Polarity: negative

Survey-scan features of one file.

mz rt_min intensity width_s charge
144.896 15.34 3.7e1 9 -
325.178 15.34 3.1e1 16 -
807.477 15.36 1.9e2 5 -
761.467 15.36 1.6e2 14 -
809.489 15.36 3.5e1 4 -
262.817 15.36 3.1e1 21 -
160.891 15.37 7.6e1 69 -
212.830 15.37 2.5e1 10 -
156.893 15.39 5.1e1 51 -
142.894 15.39 3.1e1 16 -
925.215 15.41 2.8e1 11 -
162.891 15.42 9.1e1 74 -
849.487 15.42 7.0e1 8 -
158.892 15.42 3.8e1 56 -
144.892 15.44 3.9e1 22 -
760.466 15.46 7.4e1 7 -
805.470 15.46 2.4e1 6 -
159.892 15.48 6.1e1 73 -
161.892 15.48 4.1e1 16 -
190.886 15.48 2.5e1 33 -
116.925 15.51 2.5e2 152 -
140.899 15.51 3.1e1 34 -
260.813 15.51 2.9e1 9 -
146.896 15.53 5.1e1 73 -
143.897 15.53 3.1e1 26 -
926.218 15.54 2.9e1 23 -
212.834 15.56 4.7e1 13 -
223.801 15.56 4.1e1 10 -
178.844 15.56 2.8e1 6 -
114.935 15.58 5.2e1 53 -
262.813 15.58 3.0e1 18 -
142.892 15.58 2.7e1 11 -
325.180 15.59 3.7e1 48 -
223.794 15.61 4.1e1 13 -
713.174 15.63 4.6e1 54 -
925.216 15.65 3.5e1 9 -
240.866 15.65 2.6e1 5 -
305.765 15.68 2.7e1 18 -
212.833 15.70 5.9e1 20 -
125.899 15.70 4.8e1 51 -
144.889 15.70 4.6e1 11 -
303.770 15.70 4.4e1 12 -
714.175 15.70 2.7e1 10 1
310.733 15.70 2.6e1 13 -
216.832 15.71 3.9e1 10 -
123.901 15.73 5.5e1 55 -
142.889 15.73 2.6e1 11 -
146.898 15.75 3.5e1 20 -
161.891 15.75 3.2e1 31 -
200.856 15.75 3.0e1 13 -
205.864 15.75 2.6e1 17 -
355.153 15.76 4.6e1 5 -
117.925 15.80 5.1e1 70 -
787.492 15.82 2.2e2 5 -
991.576 15.82 2.7e1 6 -
806.514 15.83 3.2e1 7 -
214.830 15.85 7.9e1 53 -
301.770 15.85 3.2e1 15 -
945.570 15.85 3.0e1 6 -
221.799 15.90 3.2e1 35 -
485.277 15.90 2.6e1 18 -
312.730 15.92 5.0e1 48 -
835.513 15.93 3.0e2 4 1
789.504 15.93 1.9e2 5 -
223.797 15.95 4.8e1 28 -
303.765 15.97 4.6e1 24 -
144.890 15.99 3.2e1 13 -
305.762 16.02 3.0e1 33 -
310.733 16.02 2.3e1 28 -
787.488 16.04 2.2e2 4 1
214.832 16.04 6.9e1 14 -
216.828 16.04 3.9e1 18 -
833.505 16.04 3.5e1 6 -
925.210 16.07 4.1e1 23 -
925.219 16.16 3.1e1 38 -
383.707 16.16 2.7e1 16 -
485.284 16.16 2.3e1 12 -
161.888 16.17 2.7e1 19 -
144.885 16.17 2.4e1 9 -
182.985 16.19 2.4e1 15 -
314.734 16.27 2.8e1 7 -
926.218 16.27 2.3e1 12 -
225.798 16.31 2.8e1 10 -
223.800 16.34 3.5e1 16 -
953.535 16.36 3.2e2 4 1
907.532 16.36 8.6e1 4 1
160.891 16.38 2.6e1 24 -
481.413 16.41 3.2e1 12 -
117.923 16.46 4.9e1 76 -
325.178 16.46 2.5e1 16 -
383.706 16.50 2.9e1 26 -
201.853 16.53 2.8e1 16 -
161.890 16.56 2.3e1 12 -
113.926 16.60 3.7e1 44 -
713.176 16.60 2.6e1 7 -
182.985 16.67 2.9e1 24 -
925.226 16.79 2.8e1 27 -
293.172 16.84 2.7e1 10 -
781.451 16.96 9.1e1 6 -
656.369 16.96 3.6e1 5 -
